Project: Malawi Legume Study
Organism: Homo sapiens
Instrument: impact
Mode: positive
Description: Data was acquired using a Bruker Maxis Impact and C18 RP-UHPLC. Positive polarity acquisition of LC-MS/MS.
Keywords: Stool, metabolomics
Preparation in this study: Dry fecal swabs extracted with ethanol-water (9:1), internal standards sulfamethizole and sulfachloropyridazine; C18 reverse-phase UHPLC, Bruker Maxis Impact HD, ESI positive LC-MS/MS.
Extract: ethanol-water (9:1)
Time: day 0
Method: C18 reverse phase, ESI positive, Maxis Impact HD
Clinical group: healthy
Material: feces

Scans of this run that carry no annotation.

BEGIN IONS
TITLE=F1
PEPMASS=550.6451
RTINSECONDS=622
107.9667 26
158.9642 33
185.0293 13
226.9509 41
249.8892 13
282.2823 16
296.3369 16
298.3473 100
299.3527 21
326.9404 19
336.2374 15
344.9487 13
345.2426 19
465.3033 14
END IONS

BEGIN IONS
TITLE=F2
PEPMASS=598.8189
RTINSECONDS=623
90.9765 20
158.9655 31
184.9749 6
226.9517 100
236.2350 7
237.1082 6
243.9435 8
294.9411 15
335.2058 6
362.9253 24
413.9914 6
430.9198 14
534.5383 6
596.9090 7
END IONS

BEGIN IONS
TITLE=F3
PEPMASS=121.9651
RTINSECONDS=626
105.0678 5
121.9664 100
END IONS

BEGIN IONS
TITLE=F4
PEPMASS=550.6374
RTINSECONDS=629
101.0774 24
158.9654 28
188.9128 32
226.9321 29
243.9397 34
298.3467 100
299.3499 54
345.2346 43
412.9276 33
413.2094 25
474.1432 26
482.4847 29
484.9521 36
548.3704 23
END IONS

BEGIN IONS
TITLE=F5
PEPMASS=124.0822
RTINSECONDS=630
83.0590 100
107.0567 53
121.9652 79
END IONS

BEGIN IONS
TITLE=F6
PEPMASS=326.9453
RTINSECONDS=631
90.9758 100
108.9882 7
122.9830 6
132.9840 6
146.9127 6
158.9644 64
190.8949 6
194.0846 7
208.9070 9
208.9792 7
261.8884 6
267.1564 7
269.9245 6
275.0155 7
END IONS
